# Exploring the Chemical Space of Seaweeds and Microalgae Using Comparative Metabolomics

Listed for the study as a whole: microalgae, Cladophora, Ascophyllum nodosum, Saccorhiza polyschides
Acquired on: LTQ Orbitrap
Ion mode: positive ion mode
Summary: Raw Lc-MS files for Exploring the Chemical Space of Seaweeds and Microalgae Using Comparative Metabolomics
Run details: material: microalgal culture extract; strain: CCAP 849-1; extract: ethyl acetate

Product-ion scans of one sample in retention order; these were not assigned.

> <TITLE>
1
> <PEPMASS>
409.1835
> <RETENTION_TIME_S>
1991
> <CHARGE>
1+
x=116.053 y=12;
x=172.115 y=100;
x=202.152 y=6;
x=205.994 y=18;
x=237.110 y=4;
x=273.819 y=24;
x=280.031 y=21;
x=351.178 y=5;
x=391.359 y=5
END

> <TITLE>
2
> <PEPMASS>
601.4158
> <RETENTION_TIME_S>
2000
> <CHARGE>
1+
x=205.998 y=9;
x=221.154 y=9;
x=491.351 y=5;
x=509.362 y=9;
x=520.354 y=5;
x=557.453 y=100;
x=558.457 y=35;
x=583.407 y=27;
x=583.445 y=14;
x=584.437 y=10
END

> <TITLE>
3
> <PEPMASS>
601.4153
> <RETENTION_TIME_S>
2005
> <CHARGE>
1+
x=205.993 y=8;
x=221.154 y=7;
x=273.819 y=9;
x=491.352 y=6;
x=509.362 y=9;
x=557.453 y=100;
x=558.457 y=33;
x=583.407 y=24;
x=583.444 y=14;
x=584.438 y=10
END

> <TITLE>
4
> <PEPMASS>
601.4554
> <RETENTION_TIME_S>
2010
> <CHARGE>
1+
x=205.995 y=8;
x=221.153 y=7;
x=273.819 y=9;
x=509.361 y=7;
x=520.355 y=4;
x=557.453 y=100;
x=558.457 y=35;
x=583.405 y=16;
x=583.442 y=16;
x=584.439 y=9
END

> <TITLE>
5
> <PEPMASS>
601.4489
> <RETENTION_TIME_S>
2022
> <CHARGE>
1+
x=205.989 y=11;
x=221.153 y=4;
x=273.819 y=13;
x=557.453 y=100;
x=558.457 y=34;
x=583.437 y=20;
x=584.438 y=9
END

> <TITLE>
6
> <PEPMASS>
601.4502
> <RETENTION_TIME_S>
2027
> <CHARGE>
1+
x=205.989 y=13;
x=273.819 y=14;
x=557.453 y=100;
x=558.457 y=41;
x=583.398 y=6;
x=583.438 y=20;
x=584.437 y=8
END

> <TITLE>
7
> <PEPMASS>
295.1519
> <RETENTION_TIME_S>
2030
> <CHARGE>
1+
x=195.099 y=40;
x=199.912 y=6;
x=202.157 y=5;
x=205.991 y=29;
x=235.130 y=6;
x=237.109 y=100;
x=238.113 y=8;
x=264.105 y=6;
x=273.819 y=37;
x=284.079 y=6
END

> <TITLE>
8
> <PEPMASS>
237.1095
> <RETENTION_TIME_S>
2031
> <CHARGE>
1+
x=161.932 y=9;
x=162.981 y=6;
x=176.098 y=7;
x=179.068 y=100;
x=199.916 y=11;
x=202.156 y=11;
x=205.905 y=8;
x=205.991 y=52;
x=206.077 y=8;
x=211.160 y=7
END

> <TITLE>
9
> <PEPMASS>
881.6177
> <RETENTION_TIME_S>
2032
x=264.104 y=2;
x=273.819 y=14;
x=284.079 y=3;
x=471.104 y=6;
x=472.106 y=3;
x=473.102 y=13;
x=647.735 y=3;
x=808.624 y=2;
x=840.250 y=2;
x=881.616 y=100
END

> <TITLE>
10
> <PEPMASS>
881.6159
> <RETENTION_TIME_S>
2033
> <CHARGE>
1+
x=253.020 y=2;
x=273.819 y=13;
x=377.939 y=2;
x=391.283 y=2;
x=449.811 y=2;
x=537.018 y=2;
x=647.731 y=4;
x=759.664 y=2;
x=760.377 y=2;
x=881.616 y=100
END

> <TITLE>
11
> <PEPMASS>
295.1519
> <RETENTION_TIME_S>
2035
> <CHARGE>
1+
x=195.099 y=48;
x=205.992 y=29;
x=206.078 y=6;
x=235.130 y=8;
x=237.110 y=100;
x=238.113 y=7;
x=264.104 y=6;
x=273.819 y=38;
x=277.217 y=7;
x=284.079 y=7
END

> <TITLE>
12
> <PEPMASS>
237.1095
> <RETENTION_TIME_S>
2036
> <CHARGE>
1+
x=105.126 y=7;
x=117.905 y=8;
x=175.113 y=7;
x=179.068 y=100;
x=184.801 y=7;
x=199.915 y=9;
x=202.154 y=9;
x=205.909 y=13;
x=205.994 y=52;
x=206.080 y=13
END

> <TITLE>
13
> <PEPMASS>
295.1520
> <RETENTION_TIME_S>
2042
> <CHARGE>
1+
x=195.099 y=44;
x=199.912 y=6;
x=205.909 y=6;
x=205.994 y=29;
x=206.080 y=6;
x=235.130 y=9;
x=237.110 y=100;
x=238.113 y=6;
x=273.819 y=32;
x=284.079 y=6
END

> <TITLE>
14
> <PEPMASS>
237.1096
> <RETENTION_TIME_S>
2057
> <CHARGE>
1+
x=162.003 y=7;
x=179.068 y=100;
x=179.815 y=7;
x=199.930 y=9;
x=202.159 y=9;
x=205.909 y=9;
x=205.995 y=56;
x=208.210 y=6;
x=208.881 y=7;
x=219.891 y=7
END

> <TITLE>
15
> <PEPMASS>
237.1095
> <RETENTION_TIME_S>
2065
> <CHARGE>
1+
x=112.000 y=6;
x=179.068 y=100;
x=199.916 y=7;
x=202.154 y=13;
x=204.086 y=6;
x=205.860 y=6;
x=205.909 y=10;
x=205.994 y=54;
x=206.079 y=12;
x=230.761 y=6
END

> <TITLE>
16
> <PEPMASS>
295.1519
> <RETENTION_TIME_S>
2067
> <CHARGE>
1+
x=195.099 y=45;
x=196.103 y=4;
x=202.156 y=6;
x=205.997 y=25;
x=206.083 y=4;
x=235.131 y=5;
x=237.110 y=100;
x=238.113 y=8;
x=273.819 y=31;
x=277.216 y=6
END

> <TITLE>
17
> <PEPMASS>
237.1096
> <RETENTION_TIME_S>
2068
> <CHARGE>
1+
x=56.040 y=6;
x=82.896 y=6;
x=101.014 y=6;
x=137.105 y=7;
x=161.938 y=10;
x=179.068 y=100;
x=199.923 y=7;
x=202.152 y=13;
x=205.909 y=7;
x=205.995 y=46
END

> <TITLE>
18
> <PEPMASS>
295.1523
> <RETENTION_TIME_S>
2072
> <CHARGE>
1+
x=177.088 y=4;
x=195.099 y=50;
x=202.154 y=5;
x=205.998 y=26;
x=235.131 y=9;
x=237.109 y=100;
x=238.113 y=10;
x=273.822 y=28;
x=277.215 y=5;
x=284.079 y=7
END

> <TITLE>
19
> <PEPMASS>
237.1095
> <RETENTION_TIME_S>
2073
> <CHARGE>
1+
x=88.123 y=7;
x=168.208 y=6;
x=179.068 y=100;
x=188.963 y=6;
x=200.836 y=7;
x=202.156 y=12;
x=205.912 y=10;
x=205.998 y=54;
x=208.981 y=7;
x=215.870 y=6
END

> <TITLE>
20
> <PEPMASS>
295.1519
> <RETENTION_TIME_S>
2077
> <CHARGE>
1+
x=195.099 y=43;
x=202.155 y=6;
x=205.994 y=22;
x=235.129 y=6;
x=237.109 y=100;
x=273.818 y=28;
x=277.215 y=6;
x=284.078 y=6
END

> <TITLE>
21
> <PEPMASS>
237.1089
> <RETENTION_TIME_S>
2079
x=61.085 y=7;
x=91.065 y=6;
x=133.835 y=9;
x=161.938 y=8;
x=179.067 y=100;
x=182.902 y=6;
x=199.924 y=7;
x=202.152 y=13;
x=205.907 y=9;
x=205.993 y=47
END

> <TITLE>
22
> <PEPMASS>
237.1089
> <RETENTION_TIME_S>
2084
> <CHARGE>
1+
x=123.042 y=7;
x=133.838 y=8;
x=169.951 y=7;
x=179.067 y=100;
x=197.998 y=8;
x=199.925 y=11;
x=202.153 y=13;
x=205.906 y=8;
x=205.993 y=53;
x=206.079 y=9
END

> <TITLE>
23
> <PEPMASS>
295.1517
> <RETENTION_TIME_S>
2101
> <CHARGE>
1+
x=195.098 y=48;
x=199.918 y=5;
x=202.152 y=4;
x=205.992 y=23;
x=235.130 y=7;
x=237.109 y=100;
x=238.112 y=6;
x=272.022 y=5;
x=272.293 y=7;
x=273.818 y=5
END

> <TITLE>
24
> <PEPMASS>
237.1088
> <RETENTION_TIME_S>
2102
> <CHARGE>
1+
x=111.002 y=5;
x=121.073 y=6;
x=133.016 y=5;
x=179.067 y=100;
x=180.070 y=7;
x=199.923 y=7;
x=202.155 y=10;
x=205.992 y=44;
x=206.078 y=8;
x=212.173 y=5
END

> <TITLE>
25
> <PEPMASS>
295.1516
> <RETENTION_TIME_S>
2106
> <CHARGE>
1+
x=133.832 y=5;
x=195.099 y=45;
x=202.152 y=5;
x=205.997 y=22;
x=206.083 y=6;
x=235.131 y=7;
x=237.109 y=100;
x=238.112 y=9;
x=273.818 y=31;
x=277.215 y=6
END

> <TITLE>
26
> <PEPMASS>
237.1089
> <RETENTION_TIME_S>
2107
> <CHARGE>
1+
x=55.967 y=7;
x=125.033 y=7;
x=125.163 y=8;
x=125.924 y=8;
x=138.026 y=7;
x=179.067 y=100;
x=202.153 y=10;
x=205.911 y=9;
x=205.997 y=60;
x=206.083 y=12
END

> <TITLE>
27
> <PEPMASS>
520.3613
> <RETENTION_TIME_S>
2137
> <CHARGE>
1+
x=205.995 y=12;
x=236.149 y=8;
x=273.818 y=14;
x=502.351 y=100;
x=503.354 y=19
END

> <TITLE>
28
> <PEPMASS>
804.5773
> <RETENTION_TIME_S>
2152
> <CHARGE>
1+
x=273.818 y=25;
x=284.079 y=4;
x=449.801 y=4;
x=502.352 y=85;
x=503.355 y=21;
x=520.362 y=100;
x=521.366 y=25;
x=647.715 y=6
END

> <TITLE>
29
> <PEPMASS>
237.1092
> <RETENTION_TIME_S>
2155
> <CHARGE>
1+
x=146.024 y=7;
x=148.816 y=7;
x=161.811 y=7;
x=161.938 y=9;
x=179.067 y=100;
x=199.915 y=7;
x=202.153 y=12;
x=205.915 y=7;
x=206.000 y=49;
x=206.086 y=9
END

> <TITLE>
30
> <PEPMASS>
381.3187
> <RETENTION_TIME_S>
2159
x=161.940 y=11;
x=163.148 y=100;
x=202.153 y=11;
x=205.999 y=50;
x=209.078 y=12;
x=264.105 y=11;
x=273.819 y=60;
x=284.079 y=11;
x=323.145 y=15;
x=363.325 y=11
END
